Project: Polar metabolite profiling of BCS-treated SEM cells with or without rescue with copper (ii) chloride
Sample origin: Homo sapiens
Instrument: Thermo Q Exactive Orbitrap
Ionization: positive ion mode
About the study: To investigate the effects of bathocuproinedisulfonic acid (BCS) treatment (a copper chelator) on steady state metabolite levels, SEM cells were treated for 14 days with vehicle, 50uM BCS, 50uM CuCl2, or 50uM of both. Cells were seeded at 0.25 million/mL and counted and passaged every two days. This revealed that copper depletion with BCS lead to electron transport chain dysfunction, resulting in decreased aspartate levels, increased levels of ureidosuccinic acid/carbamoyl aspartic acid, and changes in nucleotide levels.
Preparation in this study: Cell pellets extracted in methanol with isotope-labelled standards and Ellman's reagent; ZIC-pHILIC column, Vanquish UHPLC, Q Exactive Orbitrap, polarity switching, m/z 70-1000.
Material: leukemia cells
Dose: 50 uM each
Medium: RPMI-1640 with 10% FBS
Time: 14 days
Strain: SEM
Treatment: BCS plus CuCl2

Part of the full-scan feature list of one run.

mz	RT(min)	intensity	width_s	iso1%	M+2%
158.012	7.05	5.4e4	16	-	-
181.028	7.07	2.1e5	30	-	-
367.092	7.07	9.9e4	36	-	-
481.112	7.07	9.7e4	24	-	-
469.028	7.07	8.6e4	27	-	-
162.009	7.07	7.7e4	28	-	-
279.046	7.07	5.5e4	15	-	-
185.092	7.10	4.0e5	12	-	-
142.035	7.10	2.0e5	25	-	-
183.061	7.10	1.6e5	28	-	-
206.077	7.10	1.2e5	25	-	-
218.988	7.10	1.2e5	10	-	-
140.002	7.10	1.1e5	24	-	-
199.001	7.10	1.1e5	24	-	-
213.059	7.10	1.1e5	10	-	-
166.051	7.10	1.0e5	31	-	-
154.134	7.10	9.4e4	42	-	-
241.079	7.12	4.4e5	9	-	-
172.152	7.12	1.8e5	104	-	-
112.076	7.12	1.5e5	27	-	-
277.150	7.12	9.0e4	7	-	-
413.140	7.15	1.6e5	12	-	-
774.963	7.15	1.3e5	7	-	-
410.967	7.15	9.8e4	7	-	-
806.935	7.15	9.7e4	15	-	-
230.113	7.15	9.3e4	7	-	-
152.071	7.15	6.7e4	9	-	-
87.104	7.15	6.5e4	24	-	-
404.959	7.17	6.1e5	12	-	-
202.071	7.17	4.2e5	12	-	-
257.063	7.17	3.2e5	7	-	-
754.977	7.17	2.9e5	7	-	-
394.021	7.17	2.0e5	7	-	-
285.058	7.17	2.0e5	10	-	-
784.953	7.17	1.9e5	10	-	-
168.065	7.17	1.7e5	9	-	-
458.124	7.17	1.6e5	13	-	-
188.055	7.17	1.6e5	7	-	-
258.108	7.17	1.4e5	9	-	-
265.032	7.17	1.3e5	7	-	-
600.074	7.17	1.3e5	7	-	-
229.082	7.17	1.2e5	13	-	-
373.074	7.17	1.1e5	31	-	-
213.087	7.17	1.1e5	10	-	-
232.081	7.17	9.8e4	9	-	-
227.103	7.17	9.6e4	12	-	-
433.137	7.17	9.0e4	7	-	-
125.107	7.17	7.9e4	94	-	-
181.049	7.17	7.1e4	7	-	-
160.060	7.17	6.7e4	7	-	-
182.048	7.20	6.4e5	7	-	-
201.087	7.20	4.5e5	10	-	-
187.108	7.20	3.9e5	10	-	-
205.082	7.20	3.6e5	9	-	-
171.076	7.20	3.5e5	10	-	-
199.060	7.20	3.4e5	9	-	-
348.993	7.20	3.4e5	9	-	-
718.057	7.20	2.9e5	9	58	-
217.070	7.20	2.3e5	9	-	-
207.062	7.20	2.1e5	7	-	-
776.960	7.20	1.9e5	9	-	-
245.065	7.20	1.8e5	9	-	-
231.097	7.20	1.7e5	9	-	-
252.107	7.20	1.6e5	9	-	-
315.070	7.20	1.6e5	10	-	-
140.034	7.20	1.6e5	7	-	-
357.079	7.20	1.6e5	9	-	-
141.066	7.20	1.6e5	9	-	-
186.076	7.20	1.4e5	12	-	-
361.075	7.20	1.4e5	9	-	-
131.034	7.20	1.4e5	6	-	-
303.070	7.20	1.1e5	6	-	-
216.086	7.20	1.1e5	12	-	-
198.076	7.20	1.0e5	12	-	-
126.055	7.20	1.0e5	9	-	-
290.086	7.20	1.0e5	7	-	-
343.064	7.20	9.4e4	9	-	-
375.090	7.20	9.2e4	10	-	-
198.087	7.20	8.7e4	9	-	-
220.154	7.20	8.7e4	6	-	-
206.194	7.20	8.1e4	13	-	-
187.060	7.20	8.0e4	15	-	-
146.081	7.20	7.5e4	15	-	-
156.066	7.20	7.0e4	10	-	-
555.086	7.20	7.0e4	6	-	-
172.024	7.20	6.8e4	10	-	-
601.332	7.20	6.7e4	7	-	-
233.175	7.20	6.6e4	86	-	-
168.029	7.22	5.9e5	9	-	-
155.010	7.22	5.0e5	7	-	-
190.107	7.22	5.0e5	12	-	-
184.060	7.22	3.8e5	10	-	-
225.039	7.22	3.5e5	10	-	-
174.040	7.22	3.4e5	12	-	-
123.097	7.22	3.3e5	12	-	-
217.118	7.22	3.2e5	12	-	-
331.065	7.22	3.1e5	7	-	-
243.050	7.22	3.1e5	10	-	-
334.160	7.22	3.1e5	7	-	-
113.023	7.22	2.6e5	9	-	-
158.045	7.22	2.5e5	10	-	-
173.056	7.22	2.4e5	21	-	-
205.118	7.22	2.3e5	10	-	-
446.128	7.22	2.3e5	7	-	-
260.076	7.22	2.2e5	10	-	-
509.085	7.22	2.1e5	6	-	-
172.060	7.22	2.1e5	15	-	-
319.065	7.22	1.6e5	9	-	-
217.082	7.22	1.5e5	7	-	-
228.087	7.22	1.4e5	12	-	-
226.071	7.22	1.4e5	12	-	-
561.992	7.22	1.2e5	9	-	-
206.139	7.22	1.2e5	9	-	-
84.044	7.22	1.2e5	15	-	-
456.022	7.22	1.2e5	9	-	-
164.092	7.22	1.2e5	13	-	-
341.046	7.22	1.1e5	6	-	-
173.092	7.22	1.1e5	10	-	-
196.060	7.22	1.1e5	9	-	-
391.086	7.22	1.0e5	7	-	-
180.066	7.22	1.0e5	15	-	-
215.102	7.22	9.9e4	16	-	-
482.067	7.22	9.4e4	9	-	-
153.066	7.22	8.8e4	9	-	-
234.097	7.22	7.7e4	10	-	-
242.066	7.22	7.7e4	12	-	-
228.098	7.22	7.6e4	36	-	-
341.180	7.22	7.3e4	7	-	-
276.071	7.22	7.0e4	6	-	-
101.107	7.22	6.3e4	40	-	-
206.066	7.22	6.2e4	9	-	-
462.145	7.22	6.1e4	59	-	-
161.056	7.25	4.1e5	9	-	-
176.092	7.25	3.6e5	10	-	-
160.133	7.25	3.4e5	67	-	-
270.074	7.25	2.6e5	7	-	-
559.995	7.25	2.2e5	12	-	-
476.139	7.25	2.1e5	12	-	-
127.050	7.25	2.0e5	12	-	-
191.103	7.25	2.0e5	16	-	-
160.097	7.25	1.6e5	82	-	-
289.055	7.25	1.3e5	15	-	-
170.045	7.25	1.3e5	6	-	-
168.123	7.25	1.1e5	141	-	-
653.008	7.25	1.1e5	6	-	-
470.128	7.25	1.1e5	7	-	-
159.113	7.25	1.0e5	22	-	-
276.118	7.25	9.4e4	6	-	-
176.992	7.25	8.4e4	7	-	-
280.162	7.25	7.9e4	138	-	-
98.984	7.25	7.3e4	24	-	-
176.128	7.25	6.8e4	10	-	-
421.321	7.25	6.1e4	16	-	-
156.102	7.27	4.1e5	15	-	-
358.112	7.27	2.3e5	9	-	-
422.128	7.27	1.9e5	12	-	-
287.013	7.27	1.4e5	13	-	-
142.134	7.27	1.0e5	22	-	-
378.138	7.27	1.0e5	15	-	-
211.097	7.27	8.3e4	60	-	-
295.210	7.27	8.3e4	25	-	-
217.107	7.27	7.0e4	138	-	-
253.180	7.27	6.2e4	12	-	-
256.175	7.27	5.4e4	52	-	-
612.995	7.30	3.2e5	9	-	-
157.097	7.30	2.8e5	16	-	-
231.134	7.30	2.7e5	12	-	-
778.510	7.30	2.6e5	18	62	-
203.175	7.30	2.6e5	145	-	-
324.091	7.30	2.6e5	13	-	-
121.088	7.30	2.6e5	13	-	-
115.466	7.30	1.8e5	12	-	-
116.680	7.30	1.7e5	15	-	-
215.139	7.30	1.5e5	98	-	-
359.253	7.30	1.4e5	15	-	-
290.268	7.30	1.3e5	60	-	-
198.149	7.30	1.1e5	54	-	-
167.107	7.30	1.1e5	71	-	-
183.101	7.30	9.2e4	52	-	-
253.154	7.30	8.2e4	49	-	-
123.117	7.30	7.5e4	68	-	-
425.173	7.30	6.8e4	9	-	-
252.159	7.30	6.2e4	52	-	-
610.178	7.30	6.0e4	21	-	-
350.156	7.30	5.9e4	48	-	-
124.089	7.32	3.2e5	12	-	-
329.047	7.32	3.2e5	12	-	-
187.180	7.32	2.7e5	64	-	-
158.092	7.32	2.0e5	18	-	-
506.346	7.32	1.9e5	13	-	-
244.094	7.32	1.3e5	7	-	-
237.170	7.32	1.2e5	31	-	-
498.280	7.32	1.2e5	12	-	-
234.149	7.32	1.1e5	65	-	-
237.148	7.32	1.0e5	9	-	-
196.097	7.32	8.7e4	15	-	-
174.112	7.32	8.7e4	70	-	-
103.955	7.32	8.5e4	46	-	-
537.166	7.32	7.7e4	43	-	-
814.927	7.32	7.1e4	18	-	-
